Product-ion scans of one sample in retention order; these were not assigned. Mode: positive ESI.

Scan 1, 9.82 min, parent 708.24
No.	M/Z	norm. int.
1	699.3842	71
2	698.7234	45
3	691.1103	203
4	690.2368	999
5	689.3890	288
6	676.2001	53
7	672.8743	92
8	672.1198	135
9	671.1523	40
10	664.2299	168
11	654.2880	85
12	649.3549	44
13	646.3105	62
14	635.5105	42
15	628.0763	58
16	617.9193	40

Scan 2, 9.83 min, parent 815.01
No.	M/Z	norm. int.
1	805.7373	61
2	802.6197	45
3	797.5273	156
4	796.9988	657
5	796.2043	999
6	795.4957	64
7	791.5572	52
8	786.3033	46
9	784.2612	56
10	782.9377	53
11	782.3339	47
12	779.2548	51
13	778.3534	66
14	771.0631	87
15	770.2244	236
16	768.0155	54
17	752.3612	90
18	751.1964	63
19	649.5858	70
20	614.1149	59
21	450.2462	50
22	425.3563	72

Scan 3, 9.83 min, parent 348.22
No.	M/Z	norm. int.
1	333.2099	43
2	331.1194	258
3	330.2089	999
4	329.2456	79
5	320.2954	78
6	316.0641	80
7	313.0977	48
8	312.1229	93
9	306.3347	43
10	304.2289	166
11	303.2610	57
12	302.1176	129
13	288.2455	72
14	286.2716	65
15	248.0985	213
16	220.2346	42
17	215.1366	68

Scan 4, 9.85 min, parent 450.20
No.	M/Z	norm. int.
1	433.1239	286
2	432.1790	999
3	431.1801	263
4	418.1103	72
5	414.9667	64
6	414.1797	199
7	413.1892	53
8	407.3159	56
9	406.1899	182
10	405.1597	89
11	404.0583	104
12	390.0540	52
13	389.1616	63
14	388.1696	135
15	380.3307	74
16	368.2770	52
17	330.1521	81
18	312.1899	158
19	300.2585	79
20	284.0641	66
21	278.1532	81
22	250.1976	69

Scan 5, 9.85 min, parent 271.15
No.	M/Z	norm. int.
1	253.1331	999
2	243.0147	85
3	235.1011	187
4	227.0690	68
5	225.0794	248
6	211.0235	116
7	203.0018	40
8	185.1094	42
9	170.9820	284
10	170.0180	164

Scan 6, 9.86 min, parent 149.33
No.	M/Z	norm. int.
1	132.0484	271
2	131.1421	691
3	122.0448	162
4	120.9106	999
5	119.0171	768
6	112.9393	147
7	107.8882	66
8	107.0041	654
9	105.9964	52
10	104.9117	51
11	103.9472	53
12	92.9477	339
13	78.9648	53

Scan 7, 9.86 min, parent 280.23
No.	M/Z	norm. int.
1	263.0280	98
2	262.1200	999
3	252.1801	56
4	248.2375	60
5	244.0737	94
6	236.2307	162
7	234.1499	329
8	220.1765	52
9	166.1437	361
10	164.9895	41

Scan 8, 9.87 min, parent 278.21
No.	M/Z	norm. int.
1	261.0643	139
2	260.0485	999
3	250.1572	47
4	246.0801	83
5	242.1762	73
6	236.1095	82
7	234.0963	147
8	232.1256	151
9	222.1794	42
10	218.1724	53
11	204.1614	43
12	190.0863	44
13	178.0576	856
14	174.0821	178
15	162.1693	49

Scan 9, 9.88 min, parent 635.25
No.	M/Z	norm. int.
1	626.5951	43
2	618.1225	143
3	617.0609	999
4	604.1149	55
5	603.2620	66
6	599.3077	87
7	591.2528	196
8	590.1921	46
9	589.4517	40
10	588.6562	53
11	580.7919	47
12	507.4392	42

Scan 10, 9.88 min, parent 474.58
No.	M/Z	norm. int.
1	458.0601	44
2	457.1432	865
3	456.1483	999
4	443.2560	76
5	439.0125	292
6	438.1775	180
7	431.1613	134
8	430.2479	161
9	429.1416	60
10	428.2196	107
11	424.9590	42
12	421.2335	59
13	414.0963	57
14	413.1671	59
15	412.2079	151
16	394.3288	57
17	392.3437	41
18	387.2400	42
19	347.2021	55

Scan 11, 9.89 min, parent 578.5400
No.	M/Z	norm. int.
1	569.5584	63
2	561.0737	647
3	560.1055	999
4	546.3395	51
5	543.2271	173
6	542.0771	192
7	535.1342	124
8	534.1964	173
9	533.0392	60
10	524.8338	76
11	517.2039	68
12	516.1910	81

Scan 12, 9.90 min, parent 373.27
No.	M/Z	norm. int.
1	356.1771	109
2	355.1205	168
3	354.3020	59
4	188.0353	999
5	155.9898	106
6	138.0117	71

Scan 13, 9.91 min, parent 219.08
No.	M/Z	norm. int.
1	201.0242	213
2	191.0436	42
3	146.9930	999

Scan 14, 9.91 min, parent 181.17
No.	M/Z	norm. int.
1	164.0873	377
2	162.9791	463
3	153.0428	95
4	144.9460	43
5	139.8611	47
6	139.0690	190
7	137.1414	79
8	135.0065	95
9	124.9959	44
10	123.0197	999
11	120.9927	60

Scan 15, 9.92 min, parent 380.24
No.	M/Z	norm. int.
1	363.0891	158
2	362.1239	999
3	348.1336	44
4	344.1223	131
5	336.2307	99
6	335.0831	50
7	334.2618	104
8	320.2264	93
9	318.1817	87
10	210.1326	144
11	180.0786	354
12	162.0861	81

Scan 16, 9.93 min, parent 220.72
No.	M/Z	norm. int.
1	204.0295	51
2	203.0067	590
3	201.9745	999
4	193.1726	79
5	192.1115	133
6	179.0147	90
7	178.0763	187
8	177.0706	54
9	175.9679	61
10	174.9207	104
11	173.9857	345
12	147.9581	162
13	146.9777	51

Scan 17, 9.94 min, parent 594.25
No.	M/Z	norm. int.
1	585.4894	40
2	584.8183	67
3	577.1041	464
4	576.2086	999
5	575.2063	232
6	562.1076	56
7	559.0863	127
8	558.3116	167
9	551.2172	74
10	550.2225	136
11	549.0704	49
12	548.2155	71
13	533.1382	60
14	532.2626	99

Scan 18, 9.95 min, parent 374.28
No.	M/Z	norm. int.
1	365.3918	67
2	357.0739	449
3	356.1781	999
4	355.1945	65
5	339.0428	96
6	338.2229	101
7	331.2818	44
8	330.2727	109
9	329.1958	72
10	328.1774	76
11	315.3497	56
12	314.1328	44
13	310.2434	45
14	274.0530	42
15	189.1358	144
16	188.0650	822
17	156.0075	118
18	137.9421	57

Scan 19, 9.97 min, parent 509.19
No.	M/Z	norm. int.
1	500.8294	45
2	492.0766	205
3	491.1807	999
4	490.2679	158
5	481.0105	43
6	477.2286	67
7	474.2590	48
8	473.1855	178
9	465.2170	231
10	463.2654	68
11	447.1797	75
12	430.3505	42
13	429.1678	45

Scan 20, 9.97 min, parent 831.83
No.	M/Z	norm. int.
1	814.9248	49
2	814.2978	491
3	813.2449	999
4	812.5378	59
5	803.2259	108
6	796.2371	170
7	795.3027	193
8	788.1105	78
9	787.2818	145
10	769.4612	88
11	715.2366	72
12	710.9359	47
13	695.8083	41
14	693.6389	71
15	501.2721	43

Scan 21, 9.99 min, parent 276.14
No.	M/Z	norm. int.
1	261.0981	43
2	258.9862	153
3	258.0529	999
4	248.0884	87
5	240.0672	49
6	234.1352	70
7	232.1640	86
8	230.1966	222
9	216.0289	47
10	202.1472	49
11	190.0284	46

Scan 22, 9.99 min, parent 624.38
No.	M/Z	norm. int.
1	615.3595	112
2	614.5530	75
3	607.2617	350
4	606.1643	999
5	601.7645	55
6	595.2010	43
7	592.2165	78
8	589.3852	81
9	588.8776	112
10	588.1641	114
11	581.2715	77
12	580.1919	207
13	579.1717	74
14	578.1029	54
15	571.0908	405
16	562.2244	77
17	544.2440	55
18	483.1189	75

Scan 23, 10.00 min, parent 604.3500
No.	M/Z	norm. int.
1	587.2054	999
2	586.1887	640
3	569.0225	83
4	568.1053	151
5	561.3224	48
6	560.2422	142
7	558.2851	56
8	543.2500	48
9	542.2368	54

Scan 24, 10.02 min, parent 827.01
No.	M/Z	norm. int.
1	811.3145	56
2	810.1710	60
3	809.2153	920
4	808.2723	999
5	797.1023	62
6	795.4881	104
7	794.4465	101
8	791.2443	117
9	790.3787	250
10	783.5525	64
11	783.0298	177
12	782.2598	166
13	780.2312	137
14	772.0765	62
15	764.2234	67
16	763.0453	77
17	754.4723	77
18	747.3600	85
19	729.3419	56
20	713.1474	66
21	625.1779	75
22	365.0579	97

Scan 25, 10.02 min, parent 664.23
No.	M/Z	norm. int.
1	654.9774	99
2	647.1744	258
3	646.2202	999
4	645.3506	276
5	632.1871	83
6	628.9951	83
7	628.2567	247
8	621.2404	131
9	620.2161	197
10	619.2360	105
11	617.3454	44
12	611.7649	50
13	611.0174	41
14	610.2418	45
15	602.0173	52
16	601.2808	57
17	559.8698	50

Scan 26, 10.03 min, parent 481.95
No.	M/Z	norm. int.
1	472.8594	63
2	465.0440	89
3	464.1388	803
4	463.1058	999
5	453.1877	43
6	450.1735	65
7	449.1771	57
8	447.1160	77
9	446.1726	166
10	445.1543	158
11	438.2108	152
12	437.2078	189
13	436.2799	91
14	435.1670	115
15	422.2915	68
16	420.1317	68
17	419.0655	50
18	393.0419	41

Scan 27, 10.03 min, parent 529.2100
No.	M/Z	norm. int.
1	519.7774	41
2	512.1589	705
3	511.1713	346
4	510.2046	94
5	501.1611	865
6	495.1361	44
7	494.0394	70
8	493.1717	56
9	485.2175	62
10	484.1918	541
11	483.0654	116
12	466.1718	81
13	338.0553	999
14	321.1410	601

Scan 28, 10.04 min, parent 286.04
No.	M/Z	norm. int.
1	268.9649	46
2	268.0812	371
3	267.1013	322
4	257.1333	52
5	250.2887	42
6	242.0422	83
7	241.0703	68
8	240.0968	87
9	226.0184	57
10	224.0959	53
11	222.1784	64
12	221.1434	50
13	211.9362	999
14	193.9292	42
15	148.0158	59
16	138.9164	112
17	104.8917	46

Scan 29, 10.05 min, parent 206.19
No.	M/Z	norm. int.
1	191.0481	999
2	189.0848	60
3	188.0188	396
4	178.0179	114
5	177.0535	53
6	176.1065	133
7	164.0764	556
8	163.0631	80
9	150.0479	150
10	148.9415	43
11	147.0303	40
12	135.0019	57

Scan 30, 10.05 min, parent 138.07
No.	M/Z	norm. int.
1	121.1469	122
2	119.9912	823
3	111.0560	47
4	110.1229	586
5	96.8617	776
6	95.8896	999
7	94.9300	69
8	93.0352	61
9	90.8660	72
10	79.9286	99

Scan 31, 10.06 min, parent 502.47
No.	M/Z	norm. int.
1	493.4846	102
2	485.0501	785
3	484.1464	999
4	470.1601	84
5	467.0421	227
6	466.1728	145
7	459.3057	114
8	458.1832	194
9	457.2594	69
10	456.1094	80
11	449.0196	55
12	440.1665	71
13	439.1011	44
14	422.2021	40
15	379.1568	52

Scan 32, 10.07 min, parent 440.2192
No.	M/Z	norm. int.
1	423.1270	79
2	422.1738	333
3	411.2061	134
4	410.2728	570
5	396.1788	85
6	379.2211	219
7	378.2193	999
8	348.1142	53
9	335.2302	40
10	334.2050	262
11	276.1823	64
12	263.1436	82
13	262.1776	66
14	248.1003	48
15	221.1100	50
16	220.2396	399
17	178.1395	96
18	176.1030	91

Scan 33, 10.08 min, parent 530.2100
No.	M/Z	norm. int.
1	513.1113	538
2	512.1943	976
3	511.3006	151
4	502.2234	742
5	501.2290	776
6	495.0481	116
7	494.1179	94
8	486.2407	64
9	485.1445	467
10	484.1280	503
11	483.1092	81
12	467.1412	87
13	466.1053	60
14	339.0471	539
15	338.1036	999
16	322.1753	416
17	321.1061	726

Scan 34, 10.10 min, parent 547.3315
No.	M/Z	norm. int.
1	530.1728	280
2	529.1157	999
3	519.2022	49
4	515.1904	70
5	512.0624	108
6	511.1744	200
7	503.2883	339
8	501.2667	75
9	485.1644	64
10	467.2182	46
11	459.1939	219
12	440.8578	61
13	415.2588	69
14	402.2135	46
15	371.1850	67
16	353.1151	159
17	327.0866	41
18	309.1195	113
19	283.2221	47
20	264.9797	135
21	221.0479	133
22	176.9467	242

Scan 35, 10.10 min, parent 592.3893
No.	M/Z	norm. int.
1	583.4719	65
2	575.2772	166
3	574.1872	412
4	557.0447	50
5	556.2126	59
6	548.2000	81
7	547.1649	999
8	530.1894	61
9	503.2570	45
10	353.1384	50
11	309.0538	65

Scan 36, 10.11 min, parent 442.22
No.	M/Z	norm. int.
1	425.1112	180
2	424.2113	579
3	423.2942	186
4	413.1383	118
5	412.1824	588
6	411.1699	269
7	407.0838	66
8	398.2110	141
9	397.2407	74
10	381.1630	214
11	380.2001	999
12	379.1349	461
13	378.1815	84
14	350.1443	74
15	335.1935	147
16	334.1437	248
17	263.0986	83
18	262.0985	93
19	221.1349	137
20	220.1487	420
21	178.1111	90
22	176.0844	113

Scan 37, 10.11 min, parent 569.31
No.	M/Z	norm. int.
1	560.7841	107
2	559.8310	178
3	552.1791	267
4	551.1548	999
5	550.5358	435
6	539.2999	55
7	534.0215	93
8	533.1308	149
9	526.2366	58
10	525.2869	168
11	524.2423	67
12	523.0703	59
13	515.0522	44
14	508.1043	46
15	507.1774	74
16	489.2403	65
17	480.2195	69
18	479.0552	55

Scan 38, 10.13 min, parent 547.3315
No.	M/Z	norm. int.
1	539.6064	72
2	531.0950	701
3	530.0488	999
4	529.2171	73
5	513.2092	217
6	512.2164	188
7	504.2301	230
8	503.2721	152
9	502.2284	61
10	486.0923	88
11	485.1472	56
12	468.2274	58
13	460.2629	70
14	459.1824	137
15	442.0559	60
16	397.1896	57
17	354.1771	62
18	353.1776	79
19	309.0468	101
20	264.9258	51
21	221.0176	91
22	177.0826	93

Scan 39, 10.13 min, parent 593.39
No.	M/Z	norm. int.
1	576.1039	344
2	575.1074	741
3	561.1108	42
4	558.0563	87
5	557.1741	100
6	550.2514	44
7	549.2377	74
8	548.2537	758
9	547.2409	999
10	531.1629	99
11	504.1787	42
12	503.2059	45
13	460.2744	43
14	308.9883	41
15	265.0065	52
16	176.9894	47

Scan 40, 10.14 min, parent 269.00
No.	M/Z	norm. int.
1	251.1242	735
2	250.2398	310
3	241.1898	77
4	233.1225	126
5	227.1181	45
6	225.0909	69
7	223.0842	114
8	222.1370	55
9	221.0953	42
10	210.2070	63
11	193.0917	45
12	187.1935	43
13	180.1003	85
14	177.1903	42
15	141.0121	999
16	123.0705	109
17	95.0530	41

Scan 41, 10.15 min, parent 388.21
No.	M/Z	norm. int.
1	371.0762	136
2	370.1651	847
3	360.0512	213
4	352.2508	80
5	346.2234	162
6	344.1885	999
7	342.3282	167
8	328.1569	59
9	326.0743	95
10	324.1737	63
11	289.1586	55
12	271.1753	454
13	258.1047	406
14	242.0979	57
15	225.2411	64
16	207.1000	86
17	190.0702	322
18	182.9603	80
19	180.9904	89
20	161.0887	50
21	159.0737	87
22	143.0065	65

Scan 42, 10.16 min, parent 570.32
No.	M/Z	norm. int.
1	561.3124	56
2	560.6999	97
3	553.1628	401
4	552.1580	999
5	551.3666	98
6	538.1221	86
7	535.0073	139
8	534.1511	219
9	527.1705	72
10	526.3261	168
11	525.3189	65
12	524.0765	62
13	517.1852	62
14	516.2584	43
15	508.2853	75
16	507.3078	48
17	506.0076	58
18	490.1534	48
19	421.4724	44

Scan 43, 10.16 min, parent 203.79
No.	M/Z	norm. int.
1	201.0170	53
2	187.0264	247
3	186.0378	999
4	184.9921	445
5	176.0853	236
6	175.0761	189
7	170.1083	56
8	169.0572	56
9	168.0541	107
10	162.0332	240
11	161.0084	208
12	159.9919	92
13	159.0698	157
14	157.1187	135
15	150.0799	63
16	147.1767	53
17	144.0569	59
18	143.0177	60
19	138.0400	87
20	134.0674	54
21	126.8269	52
22	125.9866	247

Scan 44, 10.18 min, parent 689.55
No.	M/Z	norm. int.
1	680.0059	92
2	672.2010	376
3	671.5695	73
4	671.0534	999
5	661.4005	51
6	659.3704	66
7	654.0782	52
8	653.1638	315
9	645.9783	62
10	645.2733	175
11	643.1614	44
12	627.3466	118
13	543.2383	57

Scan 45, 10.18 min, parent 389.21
No.	M/Z	norm. int.
1	372.1457	129
2	371.1992	999
3	361.1265	166
4	353.0994	137
5	347.0990	144
6	346.2586	55
7	345.1233	770
8	344.1330	153
9	343.1478	244
10	327.1714	72
11	315.0154	63
12	290.2415	79
13	272.0712	304
14	271.2151	109
15	259.2139	292
16	258.1397	113
17	243.0513	53
18	208.2134	89
19	191.1080	130
20	189.9972	96
21	162.0698	50
22	160.1434	53

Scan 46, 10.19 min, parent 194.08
No.	M/Z	norm. int.
1	194.0772	493
2	179.0001	87
3	177.0762	110
4	175.9798	999
5	166.0240	258
6	162.1268	64
7	152.9864	325
8	151.9436	131
9	149.0067	59
10	147.9696	171
11	135.0505	104
12	122.0179	88
13	110.0953	56

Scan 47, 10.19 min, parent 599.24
No.	M/Z	norm. int.
1	589.8481	44
2	582.1622	331
3	581.0612	999
4	580.2070	196
5	567.2747	61
6	564.1098	66
7	563.2033	129
8	562.4850	76
9	556.5696	53
10	556.0016	82
11	555.1954	253
12	554.2295	61
13	553.1949	54
14	539.1756	75
15	537.2789	125
16	519.0865	43
17	500.1960	41
18	429.3398	40

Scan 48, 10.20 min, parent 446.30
No.	M/Z	norm. int.
1	429.0836	999
2	428.2445	749
3	427.2319	75
4	411.0722	103
5	410.2282	109
6	403.3477	66
7	402.2796	126
8	401.2610	59
9	400.2360	88
10	386.1350	51
11	384.2372	75

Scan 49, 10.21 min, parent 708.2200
No.	M/Z	norm. int.
1	698.8444	55
2	696.1674	65
3	691.5904	79
4	691.0108	165
5	690.1532	999
6	689.2775	336
7	677.4200	46
8	672.0312	200
9	671.1882	106
10	667.3109	40
11	664.2849	179
12	663.2162	69
13	662.4631	41
14	660.4190	72
15	653.9326	78
16	648.6826	57
17	646.2095	104
18	627.3236	47
19	626.4014	60
20	607.7102	43
21	511.5075	46

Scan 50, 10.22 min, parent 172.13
No.	M/Z	norm. int.
1	154.9813	999
2	154.0284	134

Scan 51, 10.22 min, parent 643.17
No.	M/Z	norm. int.
1	626.1509	131
2	625.1645	999
3	624.1860	278
4	611.1920	106
5	608.0096	63
6	607.2275	92
7	606.5835	56
8	599.2546	192
9	598.2141	75
10	597.2490	50
11	583.2859	57
12	581.2638	62
13	570.1907	43

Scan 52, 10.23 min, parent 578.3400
No.	M/Z	norm. int.
1	561.1863	999
2	560.3170	410
3	559.6583	120
4	543.0156	171
5	542.0062	48
6	534.2570	104
7	532.2595	44

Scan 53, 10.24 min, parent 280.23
No.	M/Z	norm. int.
1	263.0473	47
2	262.1159	271
3	234.1110	73
4	150.9873	335
5	130.0497	999

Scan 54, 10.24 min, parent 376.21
No.	M/Z	norm. int.
1	359.1558	132
2	358.1557	999
3	357.2369	106
4	341.1105	55
5	340.0939	143
6	332.3127	85
7	330.2380	106
8	316.1890	207
9	298.2516	64

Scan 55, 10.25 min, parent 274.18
No.	M/Z	norm. int.
1	259.2743	47
2	257.0103	114
3	256.0600	999
4	246.1279	153
5	244.1054	41
6	238.1032	227
7	230.1428	138
8	228.1202	123
9	217.9618	48
10	215.0570	98
11	214.0938	93
12	212.1692	70
13	188.1094	40
14	186.0135	47
15	183.1017	63
16	146.1093	167

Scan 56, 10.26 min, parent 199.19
No.	M/Z	norm. int.
1	184.1438	56
2	182.1299	83
3	180.9687	999
4	170.8648	109
5	163.1686	98
6	157.9601	119
7	157.1750	69
8	153.1032	104
9	139.0493	93
10	134.9983	44
11	124.9397	72
12	123.1219	46
13	121.9734	40
14	111.0514	43
15	107.0543	68
16	98.0715	61
17	96.8585	62
18	93.1143	52
19	83.0071	80

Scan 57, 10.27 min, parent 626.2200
No.	M/Z	norm. int.
1	617.6830	59
2	616.8261	71
3	609.6874	69
4	609.1730	127
5	608.2515	999
6	607.4216	288
7	593.8873	50
8	590.9614	167
9	590.1622	147
10	583.3746	43
11	582.5193	81
12	581.9851	101
13	580.1741	145
14	573.0298	41
15	499.2522	43

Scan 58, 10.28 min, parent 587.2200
No.	M/Z	norm. int.
1	570.2346	240
2	569.0984	999
3	568.2474	216
4	556.4115	47
5	555.1795	41
6	552.0780	67
7	551.2105	75
8	544.2827	98
9	543.2635	135
10	542.1769	79
11	541.2584	41
12	538.0734	46
13	527.3030	44
14	525.1830	90
15	524.2455	42
16	522.9294	45
17	513.2416	49

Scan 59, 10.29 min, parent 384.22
No.	M/Z	norm. int.
1	367.0925	999
2	366.1646	949
3	356.1852	59
4	352.1295	44
5	349.2206	141
6	348.2529	154
7	341.3007	44
8	340.1800	116
9	338.9944	44
10	338.0787	171
11	325.1924	46
12	324.1112	88
13	322.2074	60
14	320.9943	43
15	216.1146	116

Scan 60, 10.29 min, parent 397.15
No.	M/Z	norm. int.
1	380.0985	144
2	379.1377	999
3	378.2150	171
4	365.1925	61
5	362.1838	47
6	361.0996	197
7	353.2726	89
8	351.1130	199
9	335.2730	52
10	333.1282	49
11	322.2556	49
12	315.0967	53
13	268.8546	51
14	252.0485	49

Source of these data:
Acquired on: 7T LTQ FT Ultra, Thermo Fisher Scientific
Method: reverse phase LC, positive ESI, FT-ICR
Run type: pooled QC
Project: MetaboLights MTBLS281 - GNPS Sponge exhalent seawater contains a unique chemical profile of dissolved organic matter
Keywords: Coral reef sea water
